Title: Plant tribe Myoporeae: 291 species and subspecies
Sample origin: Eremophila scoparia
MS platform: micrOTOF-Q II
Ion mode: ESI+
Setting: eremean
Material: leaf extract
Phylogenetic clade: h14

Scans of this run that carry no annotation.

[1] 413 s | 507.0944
> 70.076 (5)
> 163.037 (11)
> 241.154 (3)
> 312.144 (4)
> 326.121 (3)
> 331.082 (100)
> 332.082 (31)
> 333.079 (6)

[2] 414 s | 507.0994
> 163.041 (13)
> 167.066 (2)
> 181.045 (4)
> 331.082 (100)
> 332.084 (21)
> 333.090 (6)
> 333.256 (2)

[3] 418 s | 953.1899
> 359.232 (5)
> 477.106 (100)
> 477.179 (28)
> 478.112 (18)
> 507.142 (5)
> 555.112 (7)

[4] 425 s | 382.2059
> 85.101 (5)
> 127.112 (8)
> 186.105 (6)
> 199.106 (5)
> 200.067 (4)
> 202.101 (6)
> 223.099 (7)
> 225.085 (4)
> 241.142 (4)
> 243.093 (4)
> 283.167 (8)
> 293.144 (4)
> 311.163 (100)
> 312.167 (19)
> 313.192 (8)
> 329.177 (19)
> 330.171 (5)
> 330.202 (6)

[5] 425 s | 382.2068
> 85.098 (8)
> 113.099 (4)
> 127.111 (6)
> 162.136 (4)
> 187.079 (5)
> 201.083 (4)
> 207.109 (4)
> 223.126 (4)
> 269.113 (4)
> 283.172 (7)
> 311.164 (100)
> 311.306 (4)
> 312.169 (20)
> 313.165 (5)
> 329.167 (17)
> 330.178 (9)

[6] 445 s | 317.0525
> 101.063 (19)
> 171.075 (20)
> 183.079 (28)
> 184.086 (15)
> 199.109 (75)
> 200.119 (27)
> 201.122 (15)
> 211.111 (24)
> 225.123 (21)
> 229.129 (21)
> 288.030 (19)
> 302.036 (100)
> 303.044 (15)

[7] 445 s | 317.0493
> 70.048 (12)
> 82.877 (13)
> 156.964 (13)
> 169.136 (14)
> 183.078 (10)
> 199.110 (33)
> 199.186 (11)
> 211.109 (24)
> 229.129 (17)
> 238.148 (11)
> 241.121 (10)
> 252.185 (12)
> 302.040 (100)
> 302.083 (40)
> 303.028 (16)

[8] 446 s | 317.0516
> 69.068 (5)
> 137.021 (7)
> 145.065 (6)
> 153.016 (6)
> 168.004 (7)
> 187.124 (5)
> 199.110 (18)
> 226.127 (5)
> 302.042 (100)
> 303.040 (12)

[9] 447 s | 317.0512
> 109.024 (4)
> 112.012 (4)
> 123.004 (4)
> 153.021 (3)
> 167.074 (3)
> 168.005 (7)
> 171.070 (3)
> 173.109 (4)
> 188.120 (3)
> 199.110 (6)
> 211.133 (3)
> 212.849 (3)
> 257.039 (4)
> 271.111 (3)
> 287.055 (3)
> 300.085 (3)
> 302.043 (100)
> 302.231 (3)
> 303.040 (15)

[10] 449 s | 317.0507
> 135.050 (3)
> 168.004 (12)
> 169.021 (2)
> 193.084 (2)
> 281.161 (3)
> 285.048 (3)
> 287.059 (5)
> 288.055 (2)
> 301.108 (3)
> 302.041 (100)
> 303.042 (16)
> 303.127 (4)

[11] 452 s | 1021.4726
> 331.189 (77)
> 332.193 (25)
> 333.195 (6)
> 349.201 (100)
> 350.206 (31)
> 511.252 (10)
> 697.366 (7)
> 698.381 (5)

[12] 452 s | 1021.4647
> 313.185 (5)
> 331.189 (100)
> 331.288 (5)
> 332.195 (22)
> 349.203 (87)
> 350.206 (23)
> 351.209 (8)
> 367.221 (5)
> 439.262 (8)
> 511.247 (10)
> 512.263 (6)
> 697.406 (16)
> 698.415 (4)

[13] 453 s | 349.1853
> 145.064 (30)
> 157.063 (17)
> 159.080 (48)
> 171.083 (14)
> 173.098 (12)
> 183.083 (14)
> 185.096 (23)
> 187.078 (37)
> 187.111 (17)
> 197.096 (15)
> 199.112 (26)
> 201.136 (12)
> 203.072 (27)
> 205.088 (16)
> 211.118 (16)
> 213.123 (21)
> 215.069 (16)
> 217.084 (17)
> 225.125 (33)
> 227.110 (19)
> 229.088 (21)
> 229.119 (22)
> 231.097 (19)
> 239.104 (17)
> 243.137 (15)
> 255.143 (28)
> 257.114 (51)
> 267.169 (20)
> 269.155 (12)
> 269.190 (40)
> 271.133 (34)
> 295.166 (25)
> 313.182 (100)
> 314.179 (24)
> 331.189 (95)
> 332.185 (37)

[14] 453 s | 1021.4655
> 313.173 (8)
> 331.192 (100)
> 332.193 (24)
> 332.330 (4)
> 333.198 (7)
> 349.204 (99)
> 349.396 (4)
> 350.204 (26)
> 351.200 (4)
> 373.200 (3)
> 465.746 (4)
> 470.837 (3)
> 493.143 (3)
> 511.251 (14)
> 512.256 (4)
> 697.387 (12)
> 698.408 (5)

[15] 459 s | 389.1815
> 95.050 (6)
> 204.163 (6)
> 209.099 (7)
> 211.112 (12)
> 213.061 (8)
> 213.167 (6)
> 227.083 (8)
> 228.107 (6)
> 235.110 (6)
> 237.092 (17)
> 241.071 (6)
> 251.103 (7)
> 255.099 (100)
> 256.109 (22)
> 273.110 (34)
> 274.109 (8)
> 293.143 (7)
> 295.135 (17)
> 313.161 (5)
> 315.123 (53)
> 315.169 (18)
> 316.133 (17)
> 333.131 (14)
> 371.187 (7)
> 373.172 (5)

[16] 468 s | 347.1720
> 83.086 (6)
> 95.082 (6)
> 157.062 (5)
> 171.085 (5)
> 179.080 (6)
> 181.103 (5)
> 183.075 (11)
> 185.098 (7)
> 185.133 (5)
> 197.095 (20)
> 198.099 (9)
> 199.107 (8)
> 209.097 (6)
> 211.109 (6)
> 215.065 (7)
> 223.079 (6)
> 225.093 (16)
> 227.070 (11)
> 229.080 (10)
> 241.089 (29)
> 242.092 (11)
> 243.102 (100)
> 244.106 (17)
> 247.099 (8)
> 255.097 (8)
> 259.096 (12)
> 259.166 (5)
> 261.213 (5)
> 293.163 (7)
> 311.167 (27)
> 313.170 (8)
> 317.007 (6)
> 329.174 (41)
> 330.175 (17)
> 345.358 (5)

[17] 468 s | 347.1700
> 69.073 (7)
> 145.067 (8)
> 157.065 (9)
> 165.066 (5)
> 171.075 (10)
> 172.099 (6)
> 175.072 (5)
> 181.102 (11)
> 183.081 (12)
> 185.099 (8)
> 195.082 (7)
> 197.095 (35)
> 199.109 (11)
> 209.059 (5)
> 211.107 (7)
> 213.134 (7)
> 215.105 (7)
> 222.093 (6)
> 225.093 (15)
> 227.075 (16)
> 229.115 (7)
> 237.094 (8)
> 241.083 (31)
> 242.095 (9)
> 242.140 (6)
> 243.099 (100)
> 244.105 (26)
> 245.109 (10)
> 247.089 (6)
> 253.137 (5)
> 259.099 (13)
> 293.153 (10)
> 298.160 (5)
> 311.162 (36)
> 329.174 (75)
> 330.180 (12)

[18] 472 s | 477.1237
> 191.105 (17)
> 243.148 (5)
> 299.248 (5)
> 301.062 (6)
> 315.083 (100)
> 316.095 (14)
> 317.109 (5)
> 459.324 (5)

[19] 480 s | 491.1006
> 190.126 (3)
> 203.065 (3)
> 315.084 (100)
> 316.094 (19)
> 317.100 (3)
> 331.082 (13)
> 462.453 (3)

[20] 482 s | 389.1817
> 95.088 (6)
> 123.127 (5)
> 181.099 (5)
> 184.080 (7)
> 201.122 (7)
> 209.096 (14)
> 211.114 (14)
> 213.049 (8)
> 227.080 (6)
> 229.124 (5)
> 237.091 (12)
> 241.089 (8)
> 255.102 (100)
> 256.104 (23)
> 265.174 (8)
> 267.114 (6)
> 273.110 (28)
> 274.116 (10)
> 293.157 (6)
> 294.196 (5)
> 311.164 (6)
> 315.118 (81)
> 316.124 (23)
> 317.131 (5)
> 334.193 (7)
> 371.173 (5)

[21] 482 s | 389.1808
> 67.052 (2)
> 83.051 (2)
> 95.085 (3)
> 165.075 (2)
> 183.089 (3)
> 193.103 (3)
> 193.136 (3)
> 201.073 (4)
> 209.100 (10)
> 210.100 (3)
> 211.114 (10)
> 212.112 (4)
> 213.057 (6)
> 214.043 (2)
> 227.080 (3)
> 237.093 (9)
> 238.099 (4)
> 241.080 (3)
> 251.105 (2)
> 251.138 (2)
> 255.102 (100)
> 255.206 (2)
> 256.104 (17)
> 257.117 (4)
> 265.152 (3)
> 273.111 (30)
> 274.111 (7)
> 293.154 (6)
> 294.153 (2)
> 311.183 (5)
> 315.122 (65)
> 316.129 (16)
> 329.193 (2)
> 333.135 (6)

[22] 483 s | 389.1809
> 95.083 (3)
> 169.068 (3)
> 183.081 (2)
> 193.104 (2)
> 209.097 (7)
> 211.113 (10)
> 212.113 (3)
> 213.052 (7)
> 227.070 (3)
> 235.111 (3)
> 237.091 (11)
> 238.098 (2)
> 241.092 (2)
> 251.113 (2)
> 255.102 (100)
> 256.104 (16)
> 265.155 (2)
> 273.111 (34)
> 274.122 (6)
> 293.143 (4)
> 311.163 (4)
> 315.121 (78)
> 316.125 (15)
> 333.132 (6)
> 371.183 (3)

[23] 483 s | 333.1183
> 177.058 (5)
> 181.068 (6)
> 183.077 (7)
> 189.089 (10)
> 193.099 (21)
> 195.070 (5)
> 209.097 (13)
> 211.112 (26)
> 213.052 (16)
> 223.087 (5)
> 225.097 (11)
> 227.126 (5)
> 237.089 (25)
> 238.117 (11)
> 255.103 (100)
> 256.101 (25)
> 273.102 (11)
> 273.140 (13)
> 315.123 (44)
> 316.128 (6)

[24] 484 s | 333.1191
> 97.064 (3)
> 159.067 (3)
> 165.083 (3)
> 166.068 (3)
> 169.066 (5)
> 169.094 (6)
> 169.127 (3)
> 173.132 (4)
> 181.098 (3)
> 183.076 (8)
> 184.110 (3)
> 193.104 (7)
> 195.076 (4)
> 196.045 (4)
> 196.086 (4)
> 203.853 (4)
> 209.097 (7)
> 211.120 (9)
> 212.108 (4)
> 213.055 (10)
> 227.068 (8)
> 228.074 (4)
> 237.092 (25)
> 238.090 (9)
> 255.102 (100)
> 256.106 (16)
> 256.220 (4)
> 257.110 (3)
> 273.109 (10)
> 313.046 (3)
> 315.128 (21)
> 316.135 (3)

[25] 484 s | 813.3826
> 95.086 (8)
> 255.098 (7)
> 273.111 (63)
> 274.112 (9)
> 311.162 (15)
> 312.164 (2)
> 315.123 (100)
> 316.122 (17)
> 329.171 (8)
> 330.181 (2)
> 333.133 (50)
> 334.133 (10)
> 371.186 (40)
> 372.187 (12)
> 389.196 (62)
> 390.199 (14)
> 391.202 (4)
> 393.192 (3)
> 681.336 (3)
> 760.367 (3)

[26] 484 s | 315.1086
> 165.063 (5)
> 181.101 (11)
> 194.072 (6)
> 195.067 (3)
> 195.099 (3)
> 196.086 (12)
> 197.090 (6)
> 200.044 (3)
> 209.093 (21)
> 210.101 (5)
> 212.102 (3)
> 213.087 (3)
> 224.082 (8)
> 225.078 (7)
> 227.120 (3)
> 255.101 (100)
> 256.111 (19)

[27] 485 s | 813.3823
> 95.085 (10)
> 229.087 (2)
> 247.094 (3)
> 255.103 (10)
> 273.112 (46)
> 274.113 (9)
> 299.166 (2)
> 311.161 (14)
> 312.176 (3)
> 315.123 (100)
> 315.261 (2)
> 316.127 (21)
> 317.162 (2)
> 329.174 (8)
> 333.133 (52)
> 334.135 (11)
> 371.184 (44)
> 372.190 (12)
> 389.195 (64)
> 390.200 (18)
> 391.200 (4)
> 407.216 (3)
> 741.360 (2)
> 759.355 (3)

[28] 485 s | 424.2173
> 83.085 (5)
> 95.086 (93)
> 96.091 (9)
> 109.102 (4)
> 121.102 (5)
> 183.082 (5)
> 201.052 (11)
> 203.071 (11)
> 209.091 (6)
> 211.114 (20)
> 223.110 (7)
> 229.085 (12)
> 235.123 (5)
> 237.087 (16)
> 238.117 (8)
> 241.085 (5)
> 243.095 (4)
> 247.092 (5)
> 255.100 (77)
> 256.111 (17)
> 265.164 (4)
> 273.110 (68)
> 274.114 (11)
> 293.152 (23)
> 294.154 (11)
> 311.164 (28)
> 312.163 (9)
> 315.123 (100)
> 316.129 (24)
> 317.125 (5)
> 329.162 (9)
> 330.174 (5)
> 333.133 (11)
> 371.178 (19)
> 371.234 (6)
> 372.224 (8)

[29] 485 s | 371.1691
> 67.054 (5)
> 83.051 (8)
> 107.083 (5)
> 194.080 (5)
> 209.097 (12)
> 210.104 (7)
> 211.110 (55)
> 212.117 (7)
> 220.092 (4)
> 221.092 (7)
> 222.109 (7)
> 223.105 (18)
> 224.112 (11)
> 225.088 (5)
> 235.115 (8)
> 237.089 (18)
> 238.098 (4)
> 238.205 (5)
> 239.105 (4)
> 251.110 (33)
> 252.108 (6)
> 253.118 (7)
> 264.126 (6)
> 264.267 (5)
> 265.157 (25)
> 266.164 (8)
> 275.143 (10)
> 278.127 (7)
> 293.153 (100)
> 294.156 (13)
> 295.166 (7)
> 298.108 (6)
> 311.161 (33)
> 312.173 (15)
> 329.173 (5)
> 353.175 (4)

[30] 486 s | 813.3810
> 95.087 (6)
> 203.071 (2)
> 255.098 (8)
> 273.111 (42)
> 274.113 (7)
> 311.164 (11)
> 312.173 (4)
> 315.122 (100)
> 316.129 (13)
> 317.132 (3)
> 329.176 (14)
> 330.181 (2)
> 333.132 (61)
> 334.138 (10)
> 371.184 (44)
> 372.193 (11)
> 373.197 (3)
> 389.197 (56)
> 390.195 (14)
> 407.208 (3)
> 699.335 (3)
> 741.392 (2)
> 759.359 (3)

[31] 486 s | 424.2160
> 67.056 (5)
> 81.084 (3)
> 95.085 (65)
> 96.086 (6)
> 109.102 (6)
> 157.067 (3)
> 189.055 (3)
> 201.052 (6)
> 203.070 (12)
> 207.084 (3)
> 209.094 (6)
> 211.110 (26)
> 215.070 (4)
> 215.101 (4)
> 225.122 (4)
> 229.086 (7)
> 237.095 (9)
> 241.088 (6)
> 243.100 (4)
> 255.101 (70)
> 256.107 (12)
> 267.166 (3)
> 273.112 (35)
> 274.113 (4)
> 278.146 (4)
> 293.152 (23)
> 294.161 (5)
> 297.192 (3)
> 311.167 (15)
> 312.174 (4)
> 315.122 (100)
> 316.125 (17)
> 317.140 (3)
> 333.136 (7)
> 371.176 (16)
> 372.183 (4)

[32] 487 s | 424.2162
> 67.055 (7)
> 93.069 (6)
> 95.085 (100)
> 96.089 (12)
> 185.091 (6)
> 189.050 (7)
> 201.064 (10)
> 203.066 (11)
> 209.101 (7)
> 210.098 (4)
> 211.114 (20)
> 213.054 (8)
> 215.070 (6)
> 223.109 (5)
> 229.086 (4)
> 237.097 (11)
> 241.081 (8)
> 243.099 (7)
> 247.097 (7)
> 248.101 (7)
> 251.145 (5)
> 255.102 (88)
> 256.106 (17)
> 263.082 (4)
> 265.153 (6)
> 273.112 (58)
> 274.119 (13)
> 293.152 (25)
> 311.166 (25)
> 315.123 (99)
> 316.124 (25)
> 317.132 (6)
> 329.175 (10)
> 333.139 (7)
> 371.182 (24)
> 372.194 (7)

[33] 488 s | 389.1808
> 95.084 (5)
> 183.081 (4)
> 199.109 (2)
> 209.094 (6)
> 211.113 (14)
> 213.057 (7)
> 227.077 (4)
> 229.088 (2)
> 235.113 (4)
> 237.090 (18)
> 238.093 (3)
> 238.120 (3)
> 255.102 (100)
> 256.107 (14)
> 265.158 (4)
> 273.111 (34)
> 274.116 (5)
> 293.152 (4)
> 311.158 (5)
> 315.122 (82)
> 316.127 (15)
> 333.133 (5)
> 371.186 (3)

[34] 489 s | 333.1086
> 85.070 (6)
> 93.068 (7)
> 121.090 (5)
> 169.106 (6)
> 182.121 (7)
> 183.076 (7)
> 183.124 (6)
> 186.094 (6)
> 193.107 (8)
> 195.039 (5)
> 196.091 (7)
> 203.085 (7)
> 203.152 (7)
> 209.094 (18)
> 209.133 (14)
> 210.100 (10)
> 211.115 (25)
> 212.111 (8)
> 213.054 (7)
> 213.160 (8)
> 227.077 (10)
> 229.079 (8)
> 237.091 (35)
> 238.098 (8)
> 255.102 (100)
> 256.104 (26)
> 273.118 (9)
> 281.200 (6)
> 281.239 (5)
> 313.185 (6)
> 315.121 (29)
> 317.163 (6)
> 317.210 (12)

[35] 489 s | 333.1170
> 159.121 (5)
> 169.061 (8)
> 181.065 (6)
> 181.103 (11)
> 183.076 (12)
> 183.125 (5)
> 185.099 (9)
> 193.095 (8)
> 195.079 (10)
> 196.094 (5)
> 197.094 (6)
> 201.053 (5)
> 203.101 (5)
> 209.094 (13)
> 211.115 (16)
> 212.110 (11)
> 213.051 (9)
> 213.088 (5)
> 224.079 (5)
> 225.131 (6)
> 227.080 (10)
> 227.150 (5)
> 237.090 (42)
> 255.101 (100)
> 256.100 (16)
> 257.119 (7)
> 271.138 (7)
> 273.113 (12)
> 281.179 (7)
> 286.067 (5)
> 299.199 (5)
> 315.118 (41)
> 316.126 (6)
> 317.123 (5)
> 317.215 (13)
> 318.194 (5)

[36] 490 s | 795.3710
> 95.086 (5)
> 179.083 (6)
> 255.096 (10)
> 273.117 (39)
> 274.118 (9)
> 275.071 (5)
> 288.086 (5)
> 293.156 (6)
> 311.165 (11)
> 312.174 (6)
> 315.124 (64)
> 316.151 (12)
> 329.173 (7)
> 333.135 (60)
> 333.208 (7)
> 333.276 (6)
> 334.136 (8)
> 371.181 (69)
> 372.187 (32)
> 389.195 (100)
> 389.328 (5)
> 390.202 (20)
> 453.074 (5)
> 754.157 (6)
> 760.387 (7)

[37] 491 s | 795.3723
> 95.084 (8)
> 203.074 (2)
> 211.126 (3)
> 229.081 (3)
> 255.103 (10)
> 273.111 (35)
> 274.114 (12)
> 287.063 (2)
> 293.147 (2)
> 299.173 (2)
> 301.186 (2)
> 311.159 (6)
> 315.122 (73)
> 316.128 (21)
> 317.127 (3)
> 329.181 (8)
> 329.329 (4)
> 333.137 (30)
> 334.135 (8)
> 348.809 (2)
> 353.226 (2)
> 359.678 (3)
> 371.183 (66)
> 372.190 (16)
> 373.184 (2)
> 374.212 (4)
> 389.193 (100)
> 390.195 (29)
> 390.299 (3)
> 391.191 (5)
> 487.844 (3)
> 699.423 (2)
> 741.348 (3)
> 741.447 (3)
> 759.369 (4)
> 778.329 (2)

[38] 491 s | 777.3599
> 250.103 (2)
> 273.110 (14)
> 311.161 (7)
> 315.123 (42)
> 316.123 (12)
> 316.207 (2)
> 329.167 (3)
> 333.130 (38)
> 333.271 (3)
> 334.137 (7)
> 371.185 (72)
> 371.297 (3)
> 372.188 (22)
> 389.198 (100)
> 390.202 (32)
> 390.289 (3)
> 391.196 (4)
> 483.807 (3)
> 643.299 (3)
> 741.370 (5)
> 742.338 (2)
> 760.373 (3)

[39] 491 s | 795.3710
> 95.086 (6)
> 255.099 (6)
> 273.111 (35)
> 274.123 (5)
> 275.118 (2)
> 311.163 (11)
> 315.122 (82)
> 316.127 (16)
> 317.121 (3)
> 329.175 (5)
> 333.130 (43)
> 334.141 (7)
> 371.181 (74)
> 372.188 (17)
> 389.196 (100)
> 390.199 (23)
> 391.207 (2)
> 741.358 (4)
> 759.355 (5)

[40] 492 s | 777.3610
> 255.102 (3)
> 273.111 (21)
> 274.117 (4)
> 311.161 (3)
> 315.124 (40)
> 316.124 (10)
> 316.169 (5)
> 329.173 (4)
> 333.130 (35)
> 334.140 (7)
> 371.185 (69)
> 372.186 (18)
> 389.195 (100)
> 390.201 (20)
> 391.210 (3)
